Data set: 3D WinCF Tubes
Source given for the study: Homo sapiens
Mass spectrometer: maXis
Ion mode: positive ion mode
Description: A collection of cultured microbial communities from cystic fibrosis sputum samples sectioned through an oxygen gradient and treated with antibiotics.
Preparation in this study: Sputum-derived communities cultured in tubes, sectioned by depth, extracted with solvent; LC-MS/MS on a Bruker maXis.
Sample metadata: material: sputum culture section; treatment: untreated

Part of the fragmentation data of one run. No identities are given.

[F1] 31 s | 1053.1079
132.0977=6
133.0969=4
220.0340=14
221.0448=3
258.1570=6
922.0110=100
922.1132=8
923.0190=22
924.0115=5
1018.7122=5

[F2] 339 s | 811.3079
120.0779=7
130.1036=8
159.0651=6
173.0832=7
177.0390=6
184.0691=8
367.2421=6
368.9278=6
388.9600=6
391.1940=6
422.2224=6
425.1338=100
426.1384=45
427.1334=16
429.1498=6
626.8053=8
684.9932=6
788.9263=7

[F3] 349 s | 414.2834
99.0378=12
107.0440=34
108.0444=13
119.0676=16
121.0645=13
149.0549=46
159.0726=13
163.1090=49
164.1149=16
203.1497=16
219.1712=100
220.1749=40
267.1202=79
268.1239=22
280.0670=14
283.1327=16
285.1262=25
323.1832=43

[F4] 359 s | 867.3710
124.9895=2
148.0553=2
207.9495=2
219.0975=2
286.2223=2
343.1554=2
437.1982=4
438.1968=3
449.2801=2
453.1661=100
454.1700=21
455.1645=12
456.1647=4
456.9759=2
534.9039=3
539.2668=2
598.1942=2
786.6899=2

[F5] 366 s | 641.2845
110.0678=7
119.0825=13
161.0932=6
166.0389=13
205.0667=6
233.0714=30
300.1092=100
300.1500=6
301.1097=11
302.1061=7
367.1471=65
434.1832=45
434.6868=19
435.1843=6
436.6980=7
437.1876=9
437.6831=6
455.1764=7

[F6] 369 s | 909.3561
119.0930=4
133.0634=4
396.6505=4
420.3087=4
437.1911=100
438.1974=14
438.2587=7
453.1501=8
490.1308=6
491.1335=23
493.1259=6
494.3421=4
495.1486=15
496.1566=8
499.1619=14
500.1619=5
625.2532=5
649.0418=4

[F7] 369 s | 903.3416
147.0625=8
303.1706=8
376.2297=7
434.1802=7
437.1924=21
439.1985=11
453.1509=10
471.1691=16
483.1661=8
489.1342=100
489.8661=8
490.1407=21
491.1342=36
495.1468=7
507.1401=7
509.1340=8
553.2179=7
647.2755=7

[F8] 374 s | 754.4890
86.0894=8
107.9673=8
133.9784=7
197.1232=7
233.1863=7
335.2216=6
342.3823=6
373.1555=8
433.2699=8
437.1928=100
437.2680=6
437.9361=9
438.1932=26
439.1904=10
453.1585=6
466.3826=7
571.1384=7
592.8721=7

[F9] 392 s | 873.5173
103.9910=4
335.1473=9
436.7610=4
484.2509=4
504.3195=5
530.3295=4
539.2682=8
572.3932=4
595.2585=4
595.3281=100
595.4402=4
596.2603=4
596.3320=26
597.3320=11
597.3942=4
598.3285=4
683.2829=4
756.3710=4

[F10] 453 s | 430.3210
105.0662=53
107.9632=53
120.0039=66
140.0603=54
144.0766=53
162.0552=67
162.1084=63
197.1176=54
223.0937=66
257.0498=62
297.1643=54
297.2706=50
326.3204=53
335.1815=59
348.2484=50
390.3258=54
403.2144=50
430.3178=100

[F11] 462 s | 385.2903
101.9435=6
113.0326=9
135.0407=6
153.0496=11
156.8889=6
163.1095=6
183.1884=6
185.1634=6
193.1079=6
215.1138=6
221.9876=7
277.1704=5
303.0636=6
311.1862=6
315.1595=6
324.3236=23
325.3301=6
385.2903=100

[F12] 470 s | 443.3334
102.0901=10
108.0727=10
116.9249=9
119.0770=9
138.0513=10
148.1060=10
158.9975=10
170.9427=8
176.9678=9
181.1172=12
206.1502=9
234.1758=10
279.1581=9
283.2565=10
284.2704=9
316.1910=11
424.3250=9
443.3334=100

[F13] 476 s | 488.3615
107.0769=15
121.0929=17
161.0559=21
162.9398=16
179.0603=15
184.0751=17
189.0430=19
207.0642=27
225.0688=26
226.0223=18
243.0842=22
244.8666=15
305.1546=16
350.1396=21
377.1642=18
426.2562=15
435.3085=17
488.3593=100

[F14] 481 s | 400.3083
113.0940=43
123.0833=42
133.0569=39
133.0890=39
136.0616=39
167.0689=42
218.2275=39
220.1523=40
248.0874=48
259.1227=41
264.2629=56
265.2707=44
284.2918=49
303.1263=50
320.6645=51
365.3138=42
398.2326=40
400.3082=100

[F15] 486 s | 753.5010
87.0402=10
104.0803=9
146.9832=13
168.0527=9
177.1085=9
183.8997=18
184.0685=100
185.0678=9
240.0531=10
317.0861=8
368.3558=16
388.2450=82
388.9017=11
389.2465=26
551.5042=9
607.3354=9
630.5643=9
735.9382=8

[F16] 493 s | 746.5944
99.0716=13
137.1279=11
157.0957=11
174.1284=9
184.0698=100
221.1354=11
290.9772=14
308.2954=11
310.3048=11
385.1823=12
416.1138=12
577.5255=11
603.5404=10
604.5466=15
605.5416=37
606.5596=23
624.4092=10
657.0794=10

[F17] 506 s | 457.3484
98.0926=8
104.1026=9
127.1256=7
137.0582=8
144.0757=8
151.0114=7
153.1541=8
168.0751=8
170.9663=8
184.0939=8
259.2347=8
267.0838=8
344.1800=8
366.3974=8
368.3483=9
414.8498=7
455.3429=9
457.3482=100

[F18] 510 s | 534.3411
115.0498=8
124.0714=8
129.0857=9
135.0804=6
149.0564=7
184.1025=6
204.1122=7
222.1077=12
223.1129=6
224.1617=7
235.1548=6
249.1129=6
335.1608=8
422.2165=24
431.3493=7
478.2688=10
503.7008=7
534.3381=100

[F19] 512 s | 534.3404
147.0775=8
220.1351=8
222.1062=15
223.0943=8
278.1682=8
279.1522=8
299.3383=8
319.1218=9
327.3023=10
335.2512=9
336.2459=8
422.2132=40
423.2145=8
439.3416=8
441.2020=9
475.2972=11
532.4296=9
534.3399=100

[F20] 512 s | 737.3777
127.0697=6
162.0430=8
184.0717=51
185.0764=11
275.7993=6
278.2843=6
341.0602=6
379.2743=7
534.3422=7
551.3044=6
559.2115=6
604.3860=6
679.4174=100
680.4200=33
681.4229=8
714.3615=6
735.4971=6
737.3729=11

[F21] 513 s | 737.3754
160.0751=11
167.0769=9
184.0710=100
185.0743=18
208.1048=11
337.0958=11
337.1798=10
340.3190=9
379.2805=35
380.2857=20
383.2504=11
421.2477=18
429.2047=10
561.9462=10
679.4170=91
680.4245=30
681.4246=16
705.5905=14

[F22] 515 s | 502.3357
91.0489=17
107.0728=10
121.0612=10
133.0608=21
134.0678=14
135.0775=10
151.0713=52
153.1246=10
161.0581=15
162.0580=11
165.0860=14
166.1093=12
179.0669=69
180.0693=20
197.0780=100
198.0818=16
215.0412=16
236.1241=14

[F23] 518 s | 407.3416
89.0568=5
101.0683=5
111.1176=4
121.0976=6
124.9918=5
133.0844=5
147.1087=4
184.0694=32
195.1162=5
197.0118=6
205.1925=5
237.7734=5
264.2676=10
265.2671=5
266.1815=6
298.7020=5
362.3790=5
407.3379=100

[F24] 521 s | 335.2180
91.0508=10
106.1204=12
107.0789=10
124.0323=10
124.9340=12
129.0424=10
140.0331=10
168.0277=100
169.0284=19
172.0909=13
184.8850=8
195.0859=11
201.1686=9
202.0719=8
224.0876=8
224.1254=8
296.1510=9
302.2891=10

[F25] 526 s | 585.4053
123.1143=17
189.1241=21
190.1557=24
216.1338=26
234.1486=37
235.1290=17
244.1353=24
245.1211=18
260.1184=16
262.1405=24
280.1528=100
281.1583=31
298.1643=34
300.1642=17
311.1654=23
352.2139=23
354.2248=24
421.2566=52

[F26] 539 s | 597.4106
150.1268=22
219.1332=17
228.1385=24
229.1158=19
229.1368=29
246.1459=55
247.1283=30
256.1305=17
274.1441=68
292.1529=100
293.1573=26
310.1678=20
325.2180=15
334.1576=30
348.2168=18
366.2296=23
367.2360=18
408.2341=15

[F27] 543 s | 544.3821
111.1343=11
137.0675=12
148.1086=10
151.0382=15
152.0735=14
161.0559=15
163.1048=11
179.0650=24
189.0563=19
190.0538=12
207.0622=24
207.0948=17
225.0733=100
262.1040=10
265.1237=14
432.2352=11
434.2532=12
516.3675=11

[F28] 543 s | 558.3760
97.0949=13
135.1125=12
149.0560=12
181.0468=14
183.0784=13
205.0851=14
207.0990=16
209.0748=13
219.1299=13
221.0807=12
222.0826=12
235.0913=19
279.0829=39
334.1234=41
389.1919=13
446.2502=24
449.2146=14
558.3735=100

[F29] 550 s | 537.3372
147.1182=13
162.1312=13
185.0839=13
190.8960=15
193.0455=19
193.8795=13
211.0616=18
213.0736=22
236.1230=36
267.1177=20
272.1463=13
293.1650=13
349.1952=13
351.1311=18
423.1945=21
425.2172=15
535.3232=100
537.3372=68

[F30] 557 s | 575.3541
97.0245=10
205.0835=26
206.0840=9
223.0979=12
251.0867=41
252.0912=22
269.0918=10
275.1328=9
291.0842=13
352.1143=15
403.2057=12
404.2133=14
463.2282=26
464.2352=10
515.3337=18
517.3372=9
573.4237=21
575.3539=100

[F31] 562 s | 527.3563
93.1169=12
121.0058=14
133.0593=18
139.0742=18
161.0620=14
179.0649=35
185.0768=21
186.0783=12
193.0437=27
197.0767=25
198.0820=16
207.0592=49
211.0513=25
225.0723=100
226.0761=25
227.0817=12
414.9554=14
525.3541=12

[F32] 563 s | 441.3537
97.0225=8
147.1111=9
151.9339=8
167.0345=11
174.9796=9
184.0766=8
195.1329=9
240.1704=9
264.0291=11
298.2713=9
310.3087=8
339.9081=9
340.3144=9
360.1195=8
371.3649=8
379.1746=8
411.4357=10
441.3539=100

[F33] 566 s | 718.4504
101.0723=15
175.1321=15
184.0707=81
233.1155=15
307.1684=15
334.1657=27
335.1587=21
348.1895=15
549.3303=17
551.3625=24
575.5053=21
577.5255=15
605.5470=25
658.4261=40
659.4218=25
716.4279=37
716.5516=15
718.4495=100

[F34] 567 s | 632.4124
87.0403=11
161.0921=10
184.0645=13
205.0851=15
211.0898=14
215.0695=10
233.0781=15
251.0879=52
293.1690=25
294.1731=10
307.1436=10
308.1483=19
310.1534=13
325.1615=13
516.3320=12
520.2878=11
572.3950=40
632.4124=100

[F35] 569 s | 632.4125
101.0675=19
193.0781=13
211.0942=24
233.0801=26
234.1488=12
251.0884=32
266.1409=16
293.1678=12
307.1528=11
308.1502=20
458.2405=11
460.2680=19
463.3005=17
572.3940=25
573.4033=13
575.3571=12
630.3992=21
632.4127=100

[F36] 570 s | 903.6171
145.0808=5
184.0662=6
207.1250=5
213.1390=5
268.0022=8
277.2107=5
305.9781=11
463.3026=100
463.3739=6
463.3893=8
464.3030=38
465.3170=21
466.3213=8
471.8473=6
515.2361=5
560.2133=4
782.5672=6
903.6205=5

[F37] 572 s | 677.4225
172.1093=15
184.0724=16
187.0703=14
208.0041=15
214.0250=15
279.0763=14
291.1210=17
310.1315=14
336.1799=15
435.1469=15
499.5325=14
505.2768=20
506.2744=15
561.3331=17
674.4561=27
675.4016=24
675.4730=16
677.4224=100

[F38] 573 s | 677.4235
101.0664=17
231.1288=16
242.2762=16
279.0895=15
281.0867=24
293.3051=15
297.0971=26
298.1012=22
504.3339=19
505.2770=30
506.2747=32
617.3979=30
618.4084=16
619.3983=16
674.4551=22
675.4214=20
675.4586=25
677.4230=100

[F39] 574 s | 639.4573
207.1371=8
230.1504=9
234.1438=31
247.1190=9
256.1341=17
260.1317=9
262.1422=28
269.1624=9
274.1428=15
278.1334=14
280.1515=100
284.1250=9
292.1523=10
302.1377=16
303.1408=8
320.1466=76
321.1505=17
376.2113=18

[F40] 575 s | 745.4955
117.0841=12
124.0800=7
155.1805=7
166.0939=7
184.0704=100
450.2939=8
491.3458=9
603.5385=22
604.5356=17
605.5475=45
606.5480=15
607.5474=11
663.4952=32
664.4923=17
685.4739=27
686.4818=20
742.5233=7
745.4949=44

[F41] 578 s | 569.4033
135.0760=34
153.0491=42
161.0602=19
163.0713=55
164.0754=25
181.0458=95
181.0821=52
182.0469=21
189.0469=24
191.0687=22
207.0628=29
209.0757=44
217.0423=18
225.0751=23
235.0558=100
253.0674=74
254.0693=24
301.1664=21

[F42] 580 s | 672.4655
102.0621=12
132.0973=21
161.0970=15
207.0952=25
217.0789=9
233.0786=16
235.0930=15
251.0897=11
261.0720=11
262.0720=14
279.0835=100
280.0888=15
293.1711=9
297.0955=43
353.1559=17
477.3261=13
670.4357=19
672.4588=20

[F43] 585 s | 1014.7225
339.3109=4
367.2733=4
477.3159=13
480.7365=4
556.4254=6
557.4119=4
558.3764=9
559.3732=4
560.3900=100
561.3931=51
561.4650=5
562.3984=3
563.3497=15
563.4250=5
568.2400=4
586.4044=4
808.5991=4
851.2068=4

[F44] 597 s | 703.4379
89.0528=6
109.0939=10
117.0668=5
221.0791=5
259.0908=5
261.1230=5
287.0892=6
324.1048=5
355.0650=6
355.2013=5
531.2933=7
591.3077=8
605.5594=6
643.4120=6
644.4197=8
700.4728=9
701.4921=11
703.4343=100

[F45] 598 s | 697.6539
175.0371=15
185.1336=14
233.1697=14
263.0894=20
287.0886=14
305.0981=31
308.0779=12
322.1929=14
323.1092=63
323.1574=13
324.1165=20
360.3194=100
361.3221=31
379.1720=17
397.1864=18
486.3609=18
507.3371=13
695.4633=28

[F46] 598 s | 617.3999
86.0931=5
131.9240=6
279.0800=7
393.1494=10
394.1606=5
395.1479=5
433.3030=5
445.2354=5
459.1214=5
487.3399=5
505.2719=32
505.3279=7
506.2764=9
507.2927=5
561.3464=5
615.4841=14
615.5398=6
617.3998=100

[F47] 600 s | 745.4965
150.1261=12
184.0706=98
187.0759=11
247.2417=11
300.1552=15
306.1382=13
318.1589=17
334.2003=11
551.3622=14
603.5346=18
604.5438=17
604.5923=16
605.5549=39
606.5485=29
663.4943=27
664.5028=15
685.4732=38
745.4997=100

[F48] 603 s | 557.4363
161.0142=5
165.1139=4
169.0505=6
180.1394=7
181.1895=5
187.1407=5
189.0820=5
190.0125=5
231.1646=5
236.1358=4
237.1021=10
254.1353=4
264.2677=4
302.2093=5
358.2238=5
498.4127=5
555.4087=5
557.4375=100

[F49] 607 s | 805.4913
149.0580=33
159.0772=12
184.0703=74
185.0722=16
267.1208=10
415.1759=88
416.1753=22
417.1843=10
471.2374=100
472.2401=33
527.2994=100
528.2986=38
563.2262=20
581.2432=28
582.2507=12
675.3472=19
731.4193=10
732.4166=18

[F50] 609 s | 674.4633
221.0749=20
233.0786=18
237.0722=20
239.0876=32
257.1031=28
279.0862=29
292.2984=17
294.1294=73
294.1607=19
295.1317=29
335.2154=64
361.2300=18
391.2797=44
421.2562=64
477.3256=29
671.4841=29
672.4476=23
674.4611=100

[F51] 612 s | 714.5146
122.0731=14
142.1220=16
197.2240=15
220.0610=15
233.0731=20
251.0893=16
261.0729=22
265.0655=31
269.0944=18
298.1663=18
306.1276=15
307.0767=100
308.0855=35
327.1798=16
335.1449=18
381.1511=28
471.3507=15
712.4718=16

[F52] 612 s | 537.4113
86.0932=15
131.0716=12
151.1092=10
165.1627=10
227.0487=12
254.0471=12
255.1562=17
282.2770=20
283.2758=13
300.3052=10
363.2878=10
369.7997=9
381.8006=11
401.2992=11
496.3210=9
535.3965=9
535.4846=9
537.4133=100

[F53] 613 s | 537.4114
140.0721=8
158.9624=10
195.0077=8
237.0594=8
240.2933=8
252.8726=9
255.1523=26
256.1709=9
256.2600=10
264.2646=8
273.2296=8
281.2976=8
282.2801=19
282.3208=9
283.2535=8
302.1956=9
348.1521=8
537.4089=100

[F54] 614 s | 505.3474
120.0649=15
125.0206=12
132.0999=18
162.9930=11
177.1159=18
184.8850=12
216.1004=13
235.1716=12
257.1550=15
281.0942=24
301.2081=11
305.2444=11
392.1385=11
393.2264=34
394.2219=20
501.3508=11
503.3456=13
505.3463=100

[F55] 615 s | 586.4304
91.0508=14
149.0596=14
177.0854=35
193.0470=54
195.0652=31
207.0639=13
211.0576=100
212.0561=13
213.0727=37
222.1102=12
253.0657=14
267.1201=14
309.1295=14
323.1819=14
335.2147=20
336.2176=17
441.3199=15
545.3581=16

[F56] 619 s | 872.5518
118.0783=5
219.1748=6
262.2176=5
279.1244=5
338.1191=6
344.1882=9
390.1881=8
391.2016=11
392.1991=5
505.3042=5
526.3564=6
605.4055=5
808.5866=7
812.5306=6
813.5452=11
869.6573=5
870.5792=8
872.5480=100

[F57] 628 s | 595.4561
101.0662=20
107.0452=11
166.0945=11
181.1208=12
190.1212=18
192.1351=20
262.1044=62
263.1094=22
264.1224=39
264.1689=12
281.1422=13
282.1297=17
310.3099=28
313.1918=16
327.3374=13
338.2046=12
463.3588=12
595.4542=100

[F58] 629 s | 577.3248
82.9407=9
97.0951=9
143.0813=13
171.0940=8
190.1183=10
217.0987=10
222.0889=10
236.1610=8
257.1178=9
262.1013=9
279.2802=9
341.2035=9
407.2411=10
408.0682=9
519.3637=100
520.3641=24
575.3743=14
575.4106=27

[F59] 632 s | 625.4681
121.0608=12
143.8721=13
161.0542=14
162.8820=12
163.0709=48
179.0675=13
181.0459=65
182.0503=17
192.0798=18
207.0624=59
209.0790=38
225.2557=13
235.0566=41
239.0541=15
253.0691=100
257.0649=14
265.1455=13
335.2168=15

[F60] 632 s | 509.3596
131.0698=13
133.1032=14
167.0387=11
177.1113=20
184.8860=11
229.2143=10
233.0192=11
240.0726=12
248.1541=14
256.2548=11
260.9702=12
341.3474=13
397.2462=20
398.2499=12
408.7921=12
413.3788=10
469.3172=10
509.3611=100

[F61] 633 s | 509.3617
101.0607=15
123.0749=12
125.0567=13
152.8817=10
153.0488=11
155.0078=11
173.0867=13
208.8888=13
283.1744=13
307.0963=12
321.2782=14
342.1007=12
343.7794=10
362.8609=10
397.2825=13
398.2300=10
471.2054=11
509.3607=100

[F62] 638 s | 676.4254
162.9932=13
176.0595=13
207.1078=15
249.1816=13
263.1255=24
289.0986=13
333.1942=14
335.1946=20
353.2067=14
356.1394=13
391.2621=29
437.3352=16
533.3654=17
673.4884=17
674.4890=28
674.6436=13
674.6967=16
676.4230=100

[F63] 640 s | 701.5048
124.1152=13
155.0070=16
184.0705=24
198.0815=10
211.0366=10
250.1421=10
257.1261=11
272.2543=12
497.7425=11
517.3712=11
528.5818=11
533.3044=11
569.3956=11
589.3734=13
605.5486=19
625.3627=11
698.4559=11
701.5026=100

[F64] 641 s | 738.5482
117.0798=3
118.0843=3
203.1726=3
256.1359=3
258.1442=5
292.1652=3
307.0322=3
321.1449=3
348.1508=4
350.1431=3
673.5901=3
734.4959=3
735.4346=4
735.4453=3
735.4688=5
736.4964=8
736.8388=3
738.5478=100

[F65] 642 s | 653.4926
82.9405=14
109.0982=14
110.9038=14
119.0866=20
193.0941=13
233.0849=13
252.0766=16
257.1072=16
270.2182=14
279.0801=20
317.3196=14
469.2505=15
505.3514=15
518.4304=16
533.3784=14
597.4114=15
650.5144=17
653.4947=100

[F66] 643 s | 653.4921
179.1270=11
221.0969=13
223.0942=11
233.2275=9
264.2646=10
265.0634=9
266.1357=11
267.0877=17
267.2233=10
279.0817=13
282.2906=10
283.2541=10
328.2553=9
335.3271=9
386.3925=9
418.1355=9
443.1782=10
653.4935=100

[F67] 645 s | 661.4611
80.9464=16
297.9972=15
300.1387=15
324.1438=17
347.2767=18
380.2003=22
390.1956=15
435.2037=25
437.2091=17
492.3328=19
547.3280=22
549.3392=22
550.3667=36
551.3415=23
552.3512=52
595.4927=15
659.4527=22
661.4636=100

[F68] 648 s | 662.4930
123.0785=16
152.0052=14
159.0775=22
171.0802=17
176.0584=13
275.2108=14
278.1451=15
365.8335=16
380.2016=17
440.2175=16
550.3694=44
551.3786=18
553.3576=21
558.5184=17
608.4136=14
660.4686=29
660.5416=15
662.4939=100

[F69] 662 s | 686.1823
217.0867=15
223.0586=25
225.0388=31
258.1638=17
281.0504=30
282.0474=28
285.0056=18
293.9660=18
295.1241=27
299.0588=21
355.0666=100
356.0674=21
371.0969=21
429.0970=19
430.1934=15
431.1051=16
592.2391=15
683.5751=16

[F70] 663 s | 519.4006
80.9431=10
90.9769=13
106.0734=12
112.0311=9
134.0103=10
143.0787=10
199.1158=9
224.9866=8
237.1486=9
242.9636=8
249.1973=11
258.9662=9
278.1548=9
313.1940=11
374.3438=10
475.3905=8
477.3539=12
519.4015=100

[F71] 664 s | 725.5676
101.0641=18
176.0621=17
233.0788=19
251.0877=23
261.0787=42
266.1330=21
277.1213=19
279.0844=100
280.0887=26
290.1363=28
294.1321=84
297.0922=66
298.1062=17
318.1389=18
325.1602=17
336.1436=17
353.1571=45
409.2227=26

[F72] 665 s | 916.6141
101.0644=10
130.0926=10
195.0746=11
209.1239=12
217.0487=11
283.2573=11
309.1437=10
321.1395=14
369.2114=10
421.9907=11
513.2615=12
566.0673=12
714.3132=11
743.5302=11
746.4711=10
914.5997=54
914.7166=12
916.6133=100

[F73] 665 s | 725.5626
101.0649=32
233.0791=23
235.0951=23
237.0712=22
251.0881=24
261.0755=29
279.0860=100
280.0889=27
290.1388=27
294.1314=90
295.1347=30
297.0955=56
335.1446=26
336.1413=37
353.1574=47
391.2777=22
409.2237=22
465.2837=20

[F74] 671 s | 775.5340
109.0942=9
132.0751=8
150.1042=9
184.0729=19
235.1111=9
280.0845=8
281.2869=9
382.1692=10
501.0492=10
647.4500=13
648.4411=9
649.4817=15
651.4404=9
656.4796=8
663.4100=11
772.0732=9
773.5215=12
775.5303=100
